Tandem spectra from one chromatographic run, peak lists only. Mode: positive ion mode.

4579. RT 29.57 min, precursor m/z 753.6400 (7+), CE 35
Peak m/z	abundance
700.3173	89
716.2546	144
717.2974	57
719.7811	250
722.3766	783
725.1220	47
733.9985	94
736.6204	70
742.4180	140
785.7766	133
794.2542	76
815.8938	40
823.5629	67
836.2719	92
837.3694	256
840.3467	126
842.6754	108
845.6447	530
847.2936	60
849.7806	181
850.4595	125
859.3063	275
982.1203	40
1814.8708	63
1852.2323	62
1869.9943	232
1929.8903	63
1942.6515	40
1944.4666	68
1968.2362	1000
1969.2814	146
1972.9581	202
1977.1088	46
1979.8616	60
1982.5599	71
1997.1803	47

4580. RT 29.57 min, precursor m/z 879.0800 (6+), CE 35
Peak m/z	abundance
840.0081	82
842.7891	250
845.4933	1000
846.1022	41
847.0402	49
867.7842	53
932.4846	43
946.9570	44
983.3647	47
986.4466	66
1011.2912	69
1014.3906	123
1037.6183	58
1058.9927	81
1109.2211	45
1829.6165	318
1875.8005	53
1885.5007	440
1898.3904	214
1928.6837	43
1942.3649	70
1945.7738	45
1957.1266	82
1960.2560	343
1961.9495	98
1962.8529	151
1967.3737	119
1978.0602	85
1982.2081	170
1984.2826	46
1985.4208	101
1986.3605	96
1991.9086	52
1994.9553	49
1996.9406	78
1999.9543	477

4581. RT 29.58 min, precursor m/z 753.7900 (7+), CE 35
Peak m/z	abundance
690.2664	46
719.8423	335
722.3049	1000
723.5494	101
724.9331	122
733.6769	42
734.3479	69
736.7668	57
739.6827	59
780.7667	97
785.5834	135
790.0383	48
790.9904	69
793.9861	58
806.4916	67
813.7313	54
816.3077	54
835.2004	50
837.2370	68
840.3679	320
841.0904	57
842.5871	59
845.2934	185
846.6317	42
849.8775	298
856.3688	85
859.2921	241
888.0262	47
1858.1780	55
1921.4984	143
1928.5627	56
1944.7240	101
1975.3070	263
1977.1267	62
1986.2330	57
1997.4139	854

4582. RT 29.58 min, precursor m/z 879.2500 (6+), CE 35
Peak m/z	abundance
665.3373	32
790.1979	33
819.8510	42
822.3577	26
825.6728	42
826.3162	25
835.4720	52
836.6348	24
837.7660	24
842.6052	326
843.4097	25
845.4915	1000
846.3936	55
859.6602	26
892.0941	40
899.9382	32
928.8491	31
944.3803	27
956.0047	146
986.0581	81
986.8270	45
989.4283	29
991.0440	34
1006.6343	28
1011.1387	56
1014.4345	164
1015.1923	24
1058.7891	62
1059.4764	85
1917.5974	29
1953.5558	58
1959.8923	27
1966.4279	40
1974.6122	246
1977.6134	64
1986.4720	222

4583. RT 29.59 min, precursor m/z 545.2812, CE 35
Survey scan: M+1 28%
Peak m/z	abundance
349.3650	25
365.2702	32
383.2894	1000
384.4009	30
527.5101	23
536.6179	22

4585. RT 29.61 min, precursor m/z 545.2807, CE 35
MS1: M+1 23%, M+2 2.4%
Peak m/z	abundance
349.3381	22
365.3292	26
383.3279	1000
384.4332	46

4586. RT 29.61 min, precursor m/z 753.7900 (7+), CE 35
Peak m/z	abundance
700.3998	42
716.6823	67
719.7477	130
722.3643	1000
725.1024	96
737.0942	42
738.2625	76
742.3511	70
777.2233	50
785.4055	65
794.1458	47
826.5912	48
835.1883	47
837.8960	43
840.3174	43
842.6811	153
845.4427	321
846.3085	105
850.0328	292
856.8112	79
859.3245	253
867.6662	56
968.4047	46
1932.4005	42
1946.6986	74
1957.8783	39
1960.9320	169
1965.2032	97
1971.9645	67
1978.2220	166
1979.2037	148
1988.6869	40
1991.7076	114
1995.8269	93
1996.8502	412
1999.1517	227

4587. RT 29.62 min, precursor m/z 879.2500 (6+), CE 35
Peak m/z	abundance
777.5663	24
806.5580	42
816.7848	31
819.9835	89
823.7662	23
825.7857	40
827.9605	39
829.3943	33
836.5015	34
842.5765	260
845.5627	1000
859.4388	47
864.6639	26
928.6494	23
956.1358	111
960.8889	25
975.8981	29
986.1223	70
1010.7130	87
1011.4113	30
1014.3386	100
1058.7510	105
1059.3867	77
1883.9221	42
1916.0471	44
1926.9388	26
1931.6815	23
1959.4689	182
1960.8707	480
1962.6656	102
1966.1555	74
1970.0250	100
1975.0719	35
1988.2629	67
1989.3601	53
1993.1100	23

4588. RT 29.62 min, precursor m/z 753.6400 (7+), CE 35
Peak m/z	abundance
715.8220	56
717.1530	94
719.8369	230
722.3623	1000
736.7634	48
742.4588	70
744.6481	46
787.8129	43
794.1185	50
813.9768	145
829.2228	56
835.0467	153
840.3122	127
842.5671	175
845.3654	308
847.0850	150
849.8301	371
856.1953	127
859.3408	216
1918.0421	262
1926.0126	63
1926.7650	198
1935.5299	72
1951.0626	67
1951.8967	64
1954.1244	116
1955.2596	79
1958.9288	220
1961.3635	51
1962.5061	110
1974.0676	271
1974.6898	63
1979.3035	75
1990.7976	96
1993.3344	58
1999.9625	156

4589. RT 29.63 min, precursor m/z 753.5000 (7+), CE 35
Peak m/z	abundance
632.2217	70
665.0954	39
692.5475	40
715.9330	51
717.0428	71
719.9319	144
722.2910	521
723.2349	67
725.0391	63
728.4973	44
781.8812	36
785.6642	68
825.6603	60
826.2766	61
828.1395	34
834.9675	64
840.4494	251
845.4088	257
849.9753	320
859.2299	158
981.0651	45
1871.0844	230
1897.9426	108
1913.5719	43
1914.4430	35
1926.1188	118
1932.2999	1000
1943.5726	246
1972.2385	34
1976.4159	99
1983.9738	277
1985.9762	63
1988.3082	125
1992.1106	184
1994.0881	85
1999.0750	51

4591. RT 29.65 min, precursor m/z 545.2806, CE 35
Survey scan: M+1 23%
Peak m/z	abundance
383.2883	1000
384.2283	29

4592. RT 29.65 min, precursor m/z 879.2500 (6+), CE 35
Peak m/z	abundance
684.1602	30
768.1432	38
806.6631	28
819.9660	85
825.6919	59
834.7794	53
837.4013	53
839.4919	39
842.5816	263
845.5883	1000
859.6979	73
869.4107	34
928.6687	27
944.2258	42
947.5612	38
956.2527	60
961.0628	28
969.4601	45
976.9227	34
986.2051	160
989.5306	35
1011.1213	37
1014.2536	157
1014.9695	45
1031.0405	60
1059.0322	86
1109.6696	28
1153.1525	42
1185.3127	41
1806.6521	40
1875.6215	39
1914.8168	78
1933.4628	48
1937.6881	58
1956.9923	99
1998.7931	43

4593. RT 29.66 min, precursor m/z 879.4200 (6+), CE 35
Peak m/z	abundance
806.7933	63
816.9068	54
823.1386	56
829.6044	45
842.6771	496
845.4653	1000
846.1372	209
847.3758	42
868.7963	36
909.6436	39
939.5002	51
952.9493	59
956.5518	88
982.1815	45
986.1312	86
986.7318	68
1002.4197	80
1010.6620	103
1011.7729	37
1014.5853	177
1058.9257	53
1826.5109	37
1899.8434	72
1924.9174	92
1936.7858	63
1943.1853	194
1949.3710	47
1953.8348	36
1962.3907	57
1965.1501	80
1966.2584	53
1967.1140	93
1975.7792	610
1976.8660	104
1983.0912	389
1998.3402	41

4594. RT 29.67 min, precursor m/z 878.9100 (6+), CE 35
Peak m/z	abundance
669.9113	39
813.8943	40
819.9594	120
824.6075	43
831.0533	41
835.3434	82
836.7666	37
839.5209	129
842.5855	236
845.5453	1000
849.3732	40
859.3922	88
866.3578	32
889.6899	36
899.9435	41
952.4471	68
956.3834	119
982.0456	82
986.3047	126
1010.5999	52
1014.4061	228
1016.2723	47
1058.9043	132
1059.7390	75
1472.5931	31
1754.6262	31
1882.3219	33
1912.1361	40
1943.3126	47
1947.3517	46
1950.9143	31
1973.1057	142
1989.7308	35
1991.2982	32
1994.8772	86
1996.8928	544

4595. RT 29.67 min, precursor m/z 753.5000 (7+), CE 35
Peak m/z	abundance
717.2185	88
719.8487	320
722.3502	1000
724.7690	55
737.0076	93
741.3773	69
742.3068	161
785.7147	102
794.3582	87
805.3767	58
806.6572	115
809.1483	58
815.7544	59
819.0042	101
840.1047	209
840.7647	61
842.4131	188
844.3420	85
845.4492	242
846.9100	76
849.6695	72
859.3773	161
1785.2545	66
1923.6454	161
1926.5310	149
1935.0682	62
1948.1632	223
1962.1951	151
1967.7416	160
1968.6591	196
1970.2834	233
1977.7113	322
1985.9094	91
1991.2465	137
1992.3699	64
1993.3445	67

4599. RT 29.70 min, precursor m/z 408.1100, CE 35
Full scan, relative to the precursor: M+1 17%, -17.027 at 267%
Peak m/z	abundance
160.0118	100
187.0953	51
227.7831	30
246.1869	34
247.1576	29
286.8547	29
322.0945	292
351.3893	38
364.1877	1000
367.2086	28
372.2976	22
390.2770	116
391.3544	24
399.0111	75
401.0052	37

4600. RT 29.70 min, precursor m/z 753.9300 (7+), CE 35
Peak m/z	abundance
703.8592	130
719.9139	216
722.2907	1000
722.9415	224
724.9037	242
736.7911	187
781.2949	112
785.9409	116
835.5132	287
842.7144	363
849.8997	155
887.5180	159
1864.3634	113
1875.3440	180
1906.4449	923
1916.8416	492
1924.4646	113
1925.6995	172
1926.6674	468
1931.3273	241
1941.4564	198
1944.5992	171
1948.5582	123
1950.5485	179
1953.3239	381
1956.4567	655
1959.6160	235
1960.9882	552
1962.6688	161
1972.8621	762
1980.4095	768
1982.0081	515
1986.9310	128
1990.6458	142
1996.8713	120
1999.4432	237

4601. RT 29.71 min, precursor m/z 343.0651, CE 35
Peak m/z	abundance
101.0088	30
150.9852	1000
193.2435	58
226.9128	84
235.2967	48
268.0916	170
277.0894	87
283.2004	36
294.2192	172
301.9787	59
306.9894	62
314.9529	36
322.0577	28
324.8972	516
334.6796	189

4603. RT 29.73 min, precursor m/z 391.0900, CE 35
Peak m/z	abundance
148.9702	1000
166.8518	307
180.9657	416
187.1454	52
199.0850	22
215.0050	151
215.9899	40
257.8134	31
261.0687	199
279.0256	914
309.8377	23
319.6883	76
326.0178	89
331.0914	24
345.1182	24
352.2531	48
355.3515	44
359.0379	22
363.0099	33
372.3303	547
373.2194	504
378.8119	22
381.1712	98
382.0284	209
385.6658	30

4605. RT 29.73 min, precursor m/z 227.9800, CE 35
Peak m/z	abundance
186.9075	1000
210.0815	30

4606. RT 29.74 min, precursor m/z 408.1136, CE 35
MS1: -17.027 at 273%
Peak m/z	abundance
159.9818	105
279.0590	38
322.2330	143
364.1756	1000
372.9725	26
374.1399	24
390.0797	64
391.0479	22
399.2982	27

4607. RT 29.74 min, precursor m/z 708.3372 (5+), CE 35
Peak m/z	abundance
669.8819	34
673.6323	46
688.0480	40
693.3287	138
694.3981	25
695.5815	28
731.2716	42
746.8753	31
772.0703	41
786.4292	133
807.2496	26
821.8223	88
822.8943	30
827.0714	137
841.2941	89
841.9972	58
846.5189	216
1048.4358	31
1869.9988	30
1904.1096	80
1905.8876	24
1929.2885	23
1941.0704	21
1955.6278	75
1962.4840	58
1965.3962	65
1968.1241	69
1978.5585	32
1980.9026	47
1987.6593	1000
1990.0758	76
1991.4064	34
1993.7113	25
1998.2958	49
1999.6525	125

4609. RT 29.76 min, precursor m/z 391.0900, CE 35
Peak m/z	abundance
148.9814	1000
166.9719	475
181.0529	198
187.1628	70
197.2035	31
199.1073	30
214.9713	259
216.7562	39
245.9830	36
273.1301	22
278.9064	792
315.1328	28
325.9780	26
336.9699	30
345.2137	47
346.1193	22
349.7382	38
355.2785	40
372.2670	777
373.0949	542
381.2837	516

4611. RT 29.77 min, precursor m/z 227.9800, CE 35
Peak m/z	abundance
186.9157	1000

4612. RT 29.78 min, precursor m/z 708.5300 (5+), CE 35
Peak m/z	abundance
655.4893	48
662.3439	48
673.7498	288
687.8787	138
693.4276	325
694.0858	59
696.0028	90
698.0353	105
731.3063	84
747.1129	90
771.9846	258
775.1111	43
777.6998	87
781.7325	79
786.4273	298
798.7661	42
817.2070	45
818.3600	52
820.1656	100
821.6641	158
827.0604	440
827.7719	47
841.0170	69
841.9307	331
846.3667	639
850.2313	74
865.9476	62
1889.8328	58
1894.2382	197
1952.2434	85
1957.0060	88
1968.1135	264
1980.9495	98
1982.5326	155
1988.1956	1000
1992.4001	80

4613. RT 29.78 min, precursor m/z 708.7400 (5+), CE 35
Peak m/z	abundance
569.4560	54
681.7390	58
684.4597	62
693.7766	166
731.4245	162
782.2469	66
786.4409	195
817.3082	110
820.2824	152
821.4955	62
827.2473	242
842.0804	151
846.3994	648
1499.7833	140
1747.4006	109
1807.8361	59
1910.6385	96
1924.2556	82
1931.6317	175
1934.4078	248
1946.8422	89
1949.1847	85
1955.8855	80
1958.4143	1000
1959.3876	98
1962.8474	107
1963.7213	62
1965.0106	352
1969.9862	203
1970.6560	179
1975.4064	93
1987.1039	102
1987.8463	140
1992.2483	785
1994.1566	134
1996.2650	345

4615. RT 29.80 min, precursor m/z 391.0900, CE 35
Peak m/z	abundance
149.0029	955
166.8830	394
179.9946	44
181.0574	508
187.1285	94
192.1189	45
193.2095	27
215.0005	166
216.0484	115
228.1295	24
259.9129	90
261.1673	35
264.9708	21
279.0152	1000
313.1189	22
338.7651	73
354.7380	42
372.2010	573
372.9274	470
381.4388	793
382.3708	144
384.3953	44

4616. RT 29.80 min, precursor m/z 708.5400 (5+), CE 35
Peak m/z	abundance
633.1286	42
654.2236	45
670.4150	75
673.6759	178
677.4117	101
688.2893	56
692.3522	54
693.5582	540
731.5804	114
742.6436	40
772.1363	50
781.4567	61
786.4752	365
812.7139	62
817.4304	105
820.5162	53
821.6265	139
827.2433	283
841.5270	185
846.5063	416
848.2872	66
853.5114	42
1048.1724	127
1193.2646	64
1918.0751	264
1941.8783	226
1945.4573	55
1955.5071	150
1972.7323	294
1974.1808	112
1977.6956	106
1984.5624	307
1991.9309	175
1992.6188	336
1993.6803	1000
1997.4152	48

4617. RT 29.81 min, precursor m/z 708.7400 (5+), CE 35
Peak m/z	abundance
654.4167	117
670.2460	176
674.2230	95
681.1293	111
687.8012	196
693.8399	168
731.5623	284
747.2855	163
772.0922	329
782.4219	117
786.4598	1000
822.0203	237
823.1157	191
827.3756	375
837.0762	148
841.4325	443
842.2584	138
846.4048	568
882.9670	104
990.8010	92
1048.3402	202
1858.5048	590
1903.3372	115
1904.8490	202
1913.5011	276
1940.6986	161
1949.1459	142
1952.8634	293
1968.1410	148
1974.2316	261
1978.9403	93
1979.6793	378
1986.6755	152
1994.0779	597
1994.8065	141
1998.7631	359

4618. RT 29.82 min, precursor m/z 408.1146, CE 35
Peak m/z	abundance
159.9247	112
322.2402	195
364.2470	1000
390.1651	52
391.0234	34

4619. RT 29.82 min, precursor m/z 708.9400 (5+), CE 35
Peak m/z	abundance
670.2836	71
674.0908	117
688.0287	64
689.7424	59
693.6439	433
694.6346	94
696.2919	78
697.8624	176
731.3540	121
746.8227	78
771.9788	134
782.0400	67
786.5839	365
821.6675	177
827.1955	665
841.5137	242
846.6023	1000
923.3648	75
957.6536	66
1048.0072	112
1858.4153	135
1919.2161	77
1933.3356	122
1955.3630	61
1960.5277	75
1963.5677	137
1971.3351	79
1972.3987	119
1973.5428	160
1977.5592	98
1979.6301	96
1982.7449	116
1986.0897	387
1988.5961	81
1994.1327	89
1999.5936	128

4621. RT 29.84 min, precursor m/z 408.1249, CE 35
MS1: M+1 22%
Peak m/z	abundance
160.1363	90
322.2403	187
364.1915	1000
390.2913	71

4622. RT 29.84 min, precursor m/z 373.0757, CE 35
Peak m/z	abundance
181.0343	1000
203.9308	41
256.8026	27
258.0421	48
289.1723	36
292.7076	27
306.9734	36
331.7176	91
351.8861	46
355.0785	332
363.8297	80

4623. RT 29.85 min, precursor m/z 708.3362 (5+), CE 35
Peak m/z	abundance
673.7934	26
693.8258	22
821.8416	21
827.4909	33
841.6489	21
846.5402	73
1909.5803	32
1932.2434	20
1969.5162	73
1973.8741	82
1975.8236	145
1978.7610	31
1999.2806	1000

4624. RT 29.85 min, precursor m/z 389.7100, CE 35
Peak m/z	abundance
117.9420	64
136.9161	48
187.0187	164
197.9855	72
214.8640	350
227.2487	31
260.2262	35
300.1204	48
314.1824	21
327.0534	68
342.8555	22
371.6782	624
372.3512	288
373.7237	48
374.8559	20
379.8700	30
380.8932	1000
383.0623	81
385.4295	33

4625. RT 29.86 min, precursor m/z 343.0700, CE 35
Peak m/z	abundance
151.0214	1000
167.0500	102
215.1261	49
245.0493	54
263.8477	94
297.2625	115
325.0689	787
337.0179	197
338.8930	99

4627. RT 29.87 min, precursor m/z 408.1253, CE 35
Peak m/z	abundance
160.0826	146
322.2441	180
364.2355	1000
372.9946	21
390.1278	74
391.0477	32

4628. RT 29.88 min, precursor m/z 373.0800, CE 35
Peak m/z	abundance
122.1332	35
146.9584	24
162.9110	25
181.0343	1000
257.9997	33
307.8643	50
311.3084	54
327.1843	50
355.0284	195
356.8532	26

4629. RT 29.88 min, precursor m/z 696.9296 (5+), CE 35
Peak m/z	abundance
583.5084	105
669.5479	121
676.3185	114
684.8028	103
731.5988	150
772.3553	269
786.7608	492
803.0930	171
807.4570	240
820.0334	162
827.2377	427
828.2964	220
832.3001	1000
895.0499	107
1755.5695	139
1845.3002	179
1869.5397	209
1875.1036	400
1913.8250	208
1917.3431	639
1937.8097	204
1943.9691	121
1947.4401	128
1948.5909	127
1953.4548	212
1962.7467	210
1966.6398	133
1968.6324	310
1972.5549	115
1980.9855	199
1981.8905	385
1984.2463	231
1985.2961	237
1987.0656	621
1989.6536	750
1996.5081	137

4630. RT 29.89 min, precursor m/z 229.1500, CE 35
Peak m/z	abundance
69.9063	24
85.8855	54
115.9711	1000
146.8690	27
183.0704	74
210.8981	134

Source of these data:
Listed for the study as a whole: food metagenome, blank sample
Instrument: LTQ-FT (Thermo Fisher Scientific)
Run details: food: Tofu; organism: food metagenome
Title: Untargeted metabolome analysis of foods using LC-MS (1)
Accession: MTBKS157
